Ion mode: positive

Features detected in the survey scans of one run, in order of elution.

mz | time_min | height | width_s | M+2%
1511.280 | 4.85 | 3.6e1 | 3 | -
1263.222 | 4.86 | 8.1e1 | 3 | -
795.067 | 4.86 | 5.1e1 | 3 | -
1626.214 | 4.86 | 3.0e1 | 3 | -
565.102 | 4.86 | 2.7e1 | 4 | -
772.582 | 4.87 | 4.9e1 | 4 | -
797.607 | 4.87 | 3.5e1 | 4 | -
1512.257 | 4.87 | 3.0e1 | 3 | -
1565.210 | 4.87 | 2.7e1 | 5 | -
814.119 | 4.87 | 2.1e1 | 5 | -
771.542 | 4.87 | 1.4e1 | 5 | -
769.138 | 4.88 | 2.1e1 | 3 | -
414.040 | 4.88 | 1.8e1 | 4 | -
794.114 | 4.89 | 3.9e1 | 4 | -
463.095 | 4.92 | 7.7e1 | 3 | -
851.185 | 4.93 | 5.4e1 | 3 | -
625.142 | 4.93 | 4.1e1 | 6 | -
578.112 | 4.93 | 2.2e1 | 3 | -
186.957 | 4.95 | 2.9e1 | 16 | -
158.009 | 4.95 | 2.4e1 | 5 | -
405.098 | 4.95 | 2.1e1 | 2 | -
355.105 | 4.96 | 7.8e1 | 3 | -
331.142 | 4.96 | 5.6e1 | 4 | -
581.107 | 4.96 | 5.2e1 | 5 | -
624.227 | 4.98 | 2.2e1 | 8 | -
130.014 | 4.98 | 1.7e1 | 8 | -
695.111 | 4.98 | 1.5e1 | 3 | -
595.119 | 4.99 | 8.3e1 | 4 | -
130.969 | 4.99 | 5.3e1 | 30 | -
111.982 | 4.99 | 1.7e1 | 3 | -
595.134 | 5.01 | 8.3e1 | 7 | -
112.022 | 5.01 | 1.9e1 | 11 | -
438.077 | 5.02 | 7.7e1 | 3 | -
511.195 | 5.02 | 1.5e1 | 3 | -
677.076 | 5.02 | 1.5e1 | 3 | -
569.777 | 5.03 | 5.7e1 | 4 | -
642.163 | 5.03 | 5.6e1 | 4 | -
701.125 | 5.04 | 2.9e1 | 4 | -
331.065 | 5.05 | 7.5e1 | 4 | -
589.146 | 5.07 | 4.8e1 | 3 | -
128.955 | 5.07 | 4.3e1 | 14 | -
596.244 | 5.07 | 4.0e1 | 4 | -
158.003 | 5.08 | 3.5e1 | 22 | -
141.961 | 5.09 | 4.4e1 | 22 | -
102.023 | 5.09 | 1.8e1 | 3 | -
177.053 | 5.11 | 4.3e1 | 5 | -
570.144 | 5.13 | 4.1e1 | 3 | -
358.251 | 5.13 | 3.0e1 | 3 | -
788.156 | 5.14 | 3.6e1 | 3 | -
594.230 | 5.15 | 4.8e1 | 12 | -
111.023 | 5.15 | 4.6e1 | 36 | -
519.212 | 5.15 | 4.4e1 | 5 | -
393.182 | 5.15 | 2.5e1 | 4 | -
143.044 | 5.16 | 1.4e1 | 4 | -
655.144 | 5.17 | 5.0e1 | 5 | -
186.954 | 5.18 | 3.1e1 | 3 | -
285.164 | 5.18 | 1.9e1 | 2 | -
550.215 | 5.18 | 1.5e1 | 3 | -
130.015 | 5.18 | 1.7e1 | 6 | -
601.137 | 5.19 | 4.5e1 | 3 | -
520.170 | 5.19 | 3.0e1 | 3 | -
357.113 | 5.21 | 6.9e1 | 4 | -
141.960 | 5.21 | 3.1e1 | 8 | -
402.223 | 5.21 | 1.5e1 | 3 | -
416.246 | 5.22 | 4.6e1 | 2 | -
327.108 | 5.22 | 1.9e1 | 3 | -
191.140 | 5.23 | 5.2e1 | 3 | -
818.157 | 5.23 | 1.7e1 | 3 | -
331.071 | 5.23 | 8.0e1 | 3 | -
105.038 | 5.23 | 5.6e1 | 2 | -
355.079 | 5.23 | 5.3e1 | 3 | -
263.961 | 5.23 | 4.6e1 | 3 | -
123.049 | 5.23 | 4.1e1 | 3 | -
401.133 | 5.24 | 3.4e1 | 7 | -
235.012 | 5.24 | 2.2e1 | 3 | -
787.138 | 5.27 | 1.8e1 | 5 | -
1352.201 | 5.28 | 4.5e1 | 3 | -
588.038 | 5.29 | 7.7e1 | 6 | -
731.191 | 5.29 | 2.2e1 | 4 | -
741.161 | 5.29 | 2.0e1 | 4 | -
525.088 | 5.29 | 6.3e1 | 5 | -
757.137 | 5.29 | 5.9e1 | 3 | -
1007.160 | 5.29 | 3.9e1 | 4 | -
633.030 | 5.29 | 2.5e1 | 5 | -
1010.130 | 5.29 | 2.2e1 | 4 | -
757.147 | 5.30 | 6.1e1 | 3 | -
522.214 | 5.30 | 5.0e1 | 6 | -
1321.172 | 5.30 | 2.2e1 | 3 | -
955.167 | 5.31 | 7.6e1 | 2 | -
525.094 | 5.31 | 5.2e1 | 4 | -
469.017 | 5.31 | 4.2e1 | 5 | -
110.026 | 5.31 | 1.4e1 | 5 | -
507.084 | 5.33 | 8.5e1 | 2 | -
805.177 | 5.33 | 1.6e1 | 2 | -
351.051 | 5.34 | 5.8e1 | 3 | -
948.015 | 5.34 | 1.9e1 | 3 | -
195.134 | 5.35 | 4.6e1 | 4 | -
416.240 | 5.35 | 4.1e1 | 3 | -
137.100 | 5.35 | 3.0e1 | 4 | -
799.097 | 5.35 | 2.5e1 | 5 | -
130.014 | 5.36 | 1.7e1 | 6 | -
859.114 | 5.37 | 3.0e1 | 5 | -
464.092 | 5.37 | 2.1e1 | 3 | -
695.165 | 5.37 | 1.6e1 | 4 | -
110.021 | 5.37 | 1.5e1 | 14 | -
331.072 | 5.38 | 3.3e1 | 4 | -
835.198 | 5.39 | 8.3e1 | 5 | -
520.199 | 5.40 | 3.8e1 | 6 | -
837.211 | 5.40 | 2.5e1 | 4 | -
102.017 | 5.40 | 1.6e1 | 7 | -
186.953 | 5.41 | 3.1e1 | 6 | -
867.213 | 5.41 | 2.6e1 | 2 | -
115.970 | 5.42 | 1.4e1 | 5 | -
158.003 | 5.46 | 3.9e1 | 19 | -
112.019 | 5.46 | 2.3e1 | 12 | -
685.143 | 5.46 | 2.0e1 | 5 | -
491.087 | 5.47 | 6.9e1 | 3 | -
392.236 | 5.47 | 3.0e1 | 3 | -
740.190 | 5.51 | 1.7e1 | 2 | -
655.108 | 5.51 | 1.6e1 | 3 | -
964.196 | 5.52 | 2.8e1 | 4 | -
641.167 | 5.52 | 2.3e1 | 4 | -
671.154 | 5.53 | 7.3e1 | 4 | -
491.092 | 5.54 | 6.2e1 | 4 | -
835.203 | 5.57 | 5.1e1 | 5 | -
115.968 | 5.59 | 1.5e1 | 9 | -
211.085 | 5.60 | 1.5e1 | 2 | -
128.954 | 5.61 | 5.5e1 | 31 | -
100.514 | 5.61 | 1.4e1 | 13 | -
867.212 | 5.62 | 1.7e1 | 3 | -
130.013 | 5.62 | 1.5e1 | 11 | -
158.004 | 5.64 | 3.6e1 | 14 | -
599.264 | 5.65 | 7.6e1 | 4 | -
829.114 | 5.65 | 2.7e1 | 4 | -
563.246 | 5.66 | 3.8e1 | 4 | -
741.158 | 5.69 | 3.8e1 | 4 | -
115.971 | 5.69 | 1.6e1 | 3 | -
785.106 | 5.70 | 1.5e1 | 3 | -
493.105 | 5.72 | 6.8e1 | 7 | -
431.170 | 5.72 | 4.2e1 | 3 | -
141.960 | 5.72 | 4.0e1 | 19 | -
112.019 | 5.74 | 2.2e1 | 15 | -
285.158 | 5.75 | 4.2e1 | 3 | -
492.093 | 5.75 | 2.1e1 | 4 | -
831.150 | 5.76 | 1.7e1 | 5 | -
213.143 | 5.77 | 6.2e1 | 2 | -
461.174 | 5.77 | 2.7e1 | 3 | -
330.061 | 5.77 | 2.7e1 | 3 | -
130.010 | 5.77 | 1.9e1 | 5 | -
186.959 | 5.79 | 3.4e1 | 10 | -
110.022 | 5.79 | 1.5e1 | 11 | -
112.964 | 5.81 | 1.4e1 | 9 | -
219.094 | 5.83 | 5.9e1 | 3 | -
141.961 | 5.84 | 4.0e1 | 5 | -
227.023 | 5.86 | 3.8e1 | 3 | -
323.070 | 5.86 | 2.9e1 | 3 | -
139.043 | 5.89 | 7.1e1 | 4 | -
121.031 | 5.89 | 4.2e1 | 5 | -
158.009 | 5.89 | 2.6e1 | 4 | -
237.951 | 5.89 | 7.8e1 | 3 | -
775.155 | 5.89 | 5.1e1 | 4 | -
112.021 | 5.90 | 2.2e1 | 22 | -
831.159 | 5.91 | 4.1e1 | 4 | -
515.207 | 5.91 | 3.1e1 | 3 | -
1477.510 | 5.91 | 2.3e1 | 4 | -
415.114 | 5.93 | 1.8e1 | 3 | -
341.118 | 5.94 | 4.9e1 | 3 | -
689.154 | 5.94 | 4.7e1 | 5 | -
340.116 | 5.94 | 2.6e1 | 4 | -
367.082 | 5.95 | 3.6e1 | 6 | -
493.109 | 5.96 | 1.5e1 | 3 | -
186.957 | 5.99 | 3.3e1 | 4 | -
186.954 | 6.00 | 3.7e1 | 13 | -
112.022 | 6.00 | 3.1e1 | 11 | -
799.213 | 6.00 | 2.5e1 | 5 | -
631.119 | 6.05 | 6.1e1 | 4 | -
775.144 | 6.05 | 6.3e1 | 3 | -
497.113 | 6.06 | 2.6e1 | 5 | -
1310.293 | 6.08 | 1.5e1 | 8 | -
331.068 | 6.09 | 5.1e1 | 6 | -
158.003 | 6.10 | 3.5e1 | 12 | -
671.154 | 6.11 | 7.7e1 | 3 | -
111.989 | 6.11 | 2.0e1 | 17 | -
130.010 | 6.11 | 2.1e1 | 10 | -
691.176 | 6.13 | 3.7e1 | 6 | -
154.991 | 6.14 | 1.5e1 | 7 | -
211.129 | 6.15 | 4.3e1 | 7 | -
797.192 | 6.15 | 2.5e1 | 4 | -
186.959 | 6.16 | 3.3e1 | 5 | -
193.117 | 6.16 | 1.8e1 | 5 | -
128.955 | 6.19 | 4.5e1 | 23 | -
111.983 | 6.19 | 1.7e1 | 3 | -
477.100 | 6.21 | 1.5e1 | 3 | -
110.019 | 6.22 | 2.1e1 | 6 | -
478.110 | 6.22 | 1.9e1 | 4 | -
659.144 | 6.22 | 6.1e1 | 3 | -
824.284 | 6.22 | 2.3e1 | 4 | -
111.991 | 6.22 | 2.2e1 | 5 | -
115.079 | 6.23 | 2.0e1 | 5 | -
255.018 | 6.23 | 1.5e1 | 3 | -
